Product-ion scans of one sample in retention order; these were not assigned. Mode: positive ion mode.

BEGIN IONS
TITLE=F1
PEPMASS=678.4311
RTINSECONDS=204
81.0692 2
86.0962 26
104.1061 4
124.9990 19
184.0728 100
185.0776 4
678.4307 4
END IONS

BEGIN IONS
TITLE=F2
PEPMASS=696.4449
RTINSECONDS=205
86.0959 24
104.1065 3
124.9989 20
184.0729 100
185.0754 5
646.4072 4
696.4471 2
END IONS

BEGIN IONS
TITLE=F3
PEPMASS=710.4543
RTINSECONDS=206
81.0337 2
86.0958 25
98.9844 2
124.9988 19
184.0727 100
185.0761 8
660.4243 3
END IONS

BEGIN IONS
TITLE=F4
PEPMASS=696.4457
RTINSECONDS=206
81.0331 2
86.0958 20
98.9836 3
104.1055 2
124.9987 19
184.0728 100
185.0771 7
646.4093 2
END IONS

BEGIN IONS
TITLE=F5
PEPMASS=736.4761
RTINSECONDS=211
86.0958 28
104.1064 3
124.9992 21
184.0728 100
185.0762 6
686.4374 3
END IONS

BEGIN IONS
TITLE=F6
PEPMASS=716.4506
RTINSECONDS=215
86.0962 28
87.0996 2
98.9838 2
104.1049 2
124.9999 24
184.0732 100
185.0763 6
577.5231 2
716.4520 3
END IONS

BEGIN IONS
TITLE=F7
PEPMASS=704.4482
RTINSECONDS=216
86.0960 27
98.9829 2
124.9992 21
184.0734 100
185.0766 4
704.4517 4
END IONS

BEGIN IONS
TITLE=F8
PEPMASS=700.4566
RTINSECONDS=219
86.0959 24
124.9994 24
184.0732 100
185.0756 7
700.4564 3
END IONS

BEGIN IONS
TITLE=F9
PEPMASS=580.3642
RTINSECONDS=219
86.0957 42
87.0983 4
95.0844 3
98.9834 4
104.1077 5
124.9996 33
184.0732 100
185.0756 4
439.3388 3
580.3623 9
END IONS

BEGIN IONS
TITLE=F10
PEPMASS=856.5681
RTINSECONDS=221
86.0956 17
124.9993 12
184.0728 100
185.0769 6
856.5682 3
END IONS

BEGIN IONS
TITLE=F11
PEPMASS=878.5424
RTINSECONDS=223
86.0957 20
124.9994 13
184.0730 100
185.0760 6
END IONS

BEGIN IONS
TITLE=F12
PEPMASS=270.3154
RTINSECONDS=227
79.0542 11
81.0703 13
83.0811 4
91.0525 8
105.0684 9
136.0034 5
189.0900 7
213.1163 10
215.1425 6
241.1641 7
252.2772 7
268.2950 8
270.3168 100
END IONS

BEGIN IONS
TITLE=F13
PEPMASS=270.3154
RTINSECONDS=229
81.0711 6
95.0596 7
118.9611 7
123.1152 8
144.0824 6
147.1152 9
160.9816 10
198.0835 6
231.1281 6
270.3157 100
END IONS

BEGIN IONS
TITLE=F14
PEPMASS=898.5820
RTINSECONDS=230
86.0958 17
124.9993 12
184.0732 100
185.0766 6
END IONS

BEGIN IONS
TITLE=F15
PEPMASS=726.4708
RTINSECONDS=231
86.0956 23
124.9989 16
184.0734 100
185.0760 5
726.4731 4
END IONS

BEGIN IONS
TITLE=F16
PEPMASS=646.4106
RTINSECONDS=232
86.0953 27
98.9839 4
104.1080 2
124.9994 26
184.0731 100
185.0760 6
646.4048 5
END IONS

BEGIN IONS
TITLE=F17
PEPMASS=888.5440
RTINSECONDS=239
86.0960 17
124.9994 13
184.0732 100
185.0764 6
END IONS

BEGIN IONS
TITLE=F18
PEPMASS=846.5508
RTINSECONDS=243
86.0957 16
124.9991 12
184.0731 100
185.0763 4
END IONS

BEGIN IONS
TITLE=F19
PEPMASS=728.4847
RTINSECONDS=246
81.0690 3
86.0958 26
95.0861 2
124.9992 24
184.0733 100
185.0744 6
339.2886 2
728.4893 4
END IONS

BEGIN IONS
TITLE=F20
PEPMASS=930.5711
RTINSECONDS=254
86.0954 14
124.9991 12
184.0729 100
185.0763 5
END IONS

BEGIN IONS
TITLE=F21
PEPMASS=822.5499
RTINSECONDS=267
86.0958 23
104.1065 3
124.9992 18
184.0729 100
185.0760 6
END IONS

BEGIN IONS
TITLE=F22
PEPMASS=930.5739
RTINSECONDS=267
86.0956 18
124.9993 11
184.0732 100
185.0759 5
END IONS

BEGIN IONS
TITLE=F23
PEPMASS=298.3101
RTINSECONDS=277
78.0441 9
119.0866 8
200.0159 5
210.8471 9
298.3107 100
END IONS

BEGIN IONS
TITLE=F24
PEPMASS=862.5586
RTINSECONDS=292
86.0957 20
124.9987 13
184.0728 100
185.0769 6
END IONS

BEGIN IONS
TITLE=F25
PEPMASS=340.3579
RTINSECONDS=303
80.0485 2
88.0743 28
89.0772 4
94.9421 3
95.0867 9
98.1044 2
98.9826 3
156.1445 2
170.1570 3
184.0714 2
264.2622 2
296.3438 2
338.3355 2
340.3574 100
END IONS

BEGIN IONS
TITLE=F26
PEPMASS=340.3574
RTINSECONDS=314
83.0480 4
88.0770 9
97.0649 4
102.0928 10
114.0883 4
116.1113 5
153.0728 6
172.1798 4
184.0697 9
209.0221 4
252.2339 5
279.7860 6
299.1454 4
340.3591 100
END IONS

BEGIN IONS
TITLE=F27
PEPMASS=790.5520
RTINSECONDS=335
79.0544 4
81.0697 4
86.0960 19
87.0994 3
91.0535 4
95.0849 4
124.9995 18
184.0734 100
185.0764 8
649.5196 5
650.5178 2
651.5336 2
653.5493 5
788.6201 2
END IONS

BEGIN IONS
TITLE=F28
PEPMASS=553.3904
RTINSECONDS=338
163.0121 2
184.0716 4
197.0829 3
263.1947 10
264.2071 5
313.1822 100
314.1841 27
329.0596 2
548.5795 3
553.3906 78
END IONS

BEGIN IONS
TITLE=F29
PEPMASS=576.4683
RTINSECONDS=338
77.0051 16
85.1004 6
86.0968 8
89.0039 4
105.0002 100
106.9976 3
124.9985 5
177.0229 2
184.0715 7
345.2075 12
531.3618 3
531.4113 18
532.4192 7
533.4146 4
END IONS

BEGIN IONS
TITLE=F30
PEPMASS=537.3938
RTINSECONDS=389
81.0723 12
83.0859 7
89.0092 8
106.0048 9
106.9954 9
197.0180 9
229.0016 7
256.2706 7
282.2784 37
283.2724 7
369.2075 8
534.5607 6
535.5558 7
537.3943 100
END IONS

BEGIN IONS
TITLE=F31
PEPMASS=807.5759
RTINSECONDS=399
86.0956 19
124.9990 14
184.0728 100
185.0768 5
END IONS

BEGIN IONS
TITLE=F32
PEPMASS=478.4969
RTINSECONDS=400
81.0685 10
83.0829 8
88.0764 13
95.0839 11
97.1036 19
123.1180 13
130.1224 15
142.1599 8
152.1411 8
240.2689 61
241.2715 16
256.2653 47
268.2986 39
478.4967 100
END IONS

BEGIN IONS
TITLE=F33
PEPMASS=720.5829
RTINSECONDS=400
81.0693 3
86.0957 29
98.9839 3
104.1086 2
107.0855 3
121.1020 3
124.9990 12
184.0734 100
185.0762 9
282.2797 3
361.2745 3
577.5223 9
579.5345 7
720.5916 4
END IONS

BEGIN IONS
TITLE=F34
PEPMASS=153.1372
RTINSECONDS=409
96.0780 15
97.0748 14
116.0662 4
153.1380 100
END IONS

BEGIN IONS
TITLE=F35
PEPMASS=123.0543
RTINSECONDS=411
80.0482 39
83.0576 26
96.0429 41
107.0630 15
123.0534 100
END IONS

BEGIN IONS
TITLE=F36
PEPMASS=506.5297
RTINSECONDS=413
81.0702 8
83.0842 12
85.0994 5
88.0741 6
95.0845 7
97.1021 4
102.0917 4
256.2625 25
257.2671 5
266.2845 13
268.2996 53
269.3046 11
504.5174 15
506.5296 100
END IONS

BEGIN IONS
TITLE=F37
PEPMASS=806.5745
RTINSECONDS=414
86.0954 17
124.9993 19
184.0730 100
185.0771 6
END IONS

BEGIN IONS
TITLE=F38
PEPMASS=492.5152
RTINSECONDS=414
86.1038 19
102.0925 14
104.1070 13
130.1154 16
139.1079 12
184.0765 10
203.1748 11
224.2410 8
242.2406 16
254.2864 89
268.3010 74
269.2991 30
422.4421 17
492.5166 100
END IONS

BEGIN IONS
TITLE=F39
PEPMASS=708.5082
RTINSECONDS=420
251.0477 17
327.0767 91
328.0872 19
383.1418 59
439.2021 97
440.2002 23
495.2653 100
496.2676 35
551.3252 58
552.3311 16
607.3908 44
608.3986 16
663.4555 32
708.5115 16
END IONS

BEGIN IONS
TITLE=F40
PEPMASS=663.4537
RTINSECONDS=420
147.1163 22
251.0462 25
327.0756 96
328.0809 27
383.1385 71
384.1418 28
439.2031 86
440.2073 24
495.2664 100
496.2697 32
551.3299 64
552.3339 24
607.3952 23
663.4547 27
END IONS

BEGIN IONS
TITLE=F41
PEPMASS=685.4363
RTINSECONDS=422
184.0743 4
185.0892 3
251.0496 3
327.0767 13
328.0804 7
383.1441 3
384.1423 4
385.1467 5
440.2132 7
444.2198 3
496.2688 16
552.3240 4
553.3423 6
685.4357 100
END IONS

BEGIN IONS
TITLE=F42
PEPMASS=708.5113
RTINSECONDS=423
251.0459 24
327.0777 62
328.0823 13
383.1410 59
439.2030 66
440.2069 14
495.2668 100
496.2686 23
551.3295 42
552.3312 13
607.3914 45
608.3961 17
663.4595 31
664.4587 15
END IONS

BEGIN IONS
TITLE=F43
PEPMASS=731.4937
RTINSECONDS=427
81.0685 13
86.0961 25
93.0684 7
125.0001 27
135.1145 7
184.0738 100
185.0785 9
294.3169 6
308.2967 10
339.2886 36
439.2069 7
495.2696 8
686.4440 16
687.4371 14
END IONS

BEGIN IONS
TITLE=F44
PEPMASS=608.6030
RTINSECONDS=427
81.0704 6
82.0644 17
86.0944 6
93.0701 9
95.0824 7
125.0005 6
184.0742 22
250.2543 27
251.2532 10
264.2680 100
265.2732 16
282.2794 10
590.5854 9
591.5830 6
END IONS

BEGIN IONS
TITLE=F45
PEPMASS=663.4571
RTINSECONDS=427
147.1167 24
251.0465 47
327.0775 99
328.0810 17
383.1416 86
384.1452 15
439.2034 85
440.2092 23
495.2666 100
496.2685 33
551.3286 56
552.3346 24
607.3934 26
663.4597 24
END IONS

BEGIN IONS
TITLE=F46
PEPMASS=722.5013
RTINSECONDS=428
86.0967 13
124.9990 17
184.0735 100
251.0460 18
327.0785 47
383.1409 26
384.1416 11
439.2034 40
495.2646 41
496.2701 16
551.3312 25
607.3927 22
663.4529 13
685.4371 12
END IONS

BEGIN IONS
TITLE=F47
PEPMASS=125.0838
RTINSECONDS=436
83.0585 66
84.0434 16
110.0379 21
125.0848 100
END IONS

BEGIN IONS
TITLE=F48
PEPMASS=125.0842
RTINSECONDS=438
81.0504 26
83.0583 100
84.0428 7
84.0618 21
END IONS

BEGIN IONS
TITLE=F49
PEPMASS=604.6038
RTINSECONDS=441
79.0546 12
82.0651 21
83.0658 4
93.0705 4
95.0842 4
96.0816 4
124.9982 6
184.0729 13
250.2528 4
252.2700 12
264.2697 100
265.2711 26
282.2823 6
366.3758 3
END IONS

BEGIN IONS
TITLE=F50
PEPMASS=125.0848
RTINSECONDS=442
83.0625 65
107.0600 35
125.0844 100
END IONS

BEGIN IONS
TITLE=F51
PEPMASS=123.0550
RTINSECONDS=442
78.0323 24
79.0363 13
80.0482 18
82.0647 22
83.0590 25
96.0453 18
106.0625 13
107.0597 12
123.0564 100
END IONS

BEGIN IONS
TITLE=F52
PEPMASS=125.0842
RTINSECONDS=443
83.0595 42
107.0605 17
125.0838 100
END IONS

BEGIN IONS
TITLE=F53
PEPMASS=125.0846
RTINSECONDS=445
83.0592 100
84.0613 32
96.0430 9
107.0665 33
110.0804 19
125.0856 75
END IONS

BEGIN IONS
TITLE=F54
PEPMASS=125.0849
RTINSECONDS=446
83.0604 100
84.0542 10
107.0605 16
108.8699 15
125.0843 66
END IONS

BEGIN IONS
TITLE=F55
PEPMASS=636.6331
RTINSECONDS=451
79.0535 4
81.0681 4
82.0646 14
85.1026 4
93.0706 2
95.0839 4
96.0816 4
184.0728 6
252.2672 7
264.2694 100
265.2719 19
282.2812 11
618.6177 4
619.6277 2
END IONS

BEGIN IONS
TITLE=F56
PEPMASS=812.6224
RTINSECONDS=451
86.0958 21
124.9991 12
184.0733 100
185.0773 7
197.0851 2
END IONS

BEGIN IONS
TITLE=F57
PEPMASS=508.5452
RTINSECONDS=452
83.0837 1
88.0756 8
95.0862 1
97.0996 1
102.0904 4
116.1072 1
130.1226 1
256.2633 30
257.2659 4
268.3004 1
340.3575 1
368.3905 1
506.5308 1
508.5459 100
END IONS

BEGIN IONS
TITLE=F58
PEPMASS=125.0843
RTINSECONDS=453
83.0633 28
84.0431 14
84.0638 25
107.0647 15
125.0846 100
END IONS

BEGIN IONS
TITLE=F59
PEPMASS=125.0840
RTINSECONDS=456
83.0610 97
84.0609 24
107.0593 24
110.0814 13
125.0846 100
END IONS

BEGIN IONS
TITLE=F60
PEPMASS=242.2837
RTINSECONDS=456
85.1015 7
113.0167 11
120.0558 9
174.0873 16
242.2852 100
END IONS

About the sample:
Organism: Mus musculus
Mass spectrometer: maXis
Health: uninfected control
Material: heart tissue
Dataset: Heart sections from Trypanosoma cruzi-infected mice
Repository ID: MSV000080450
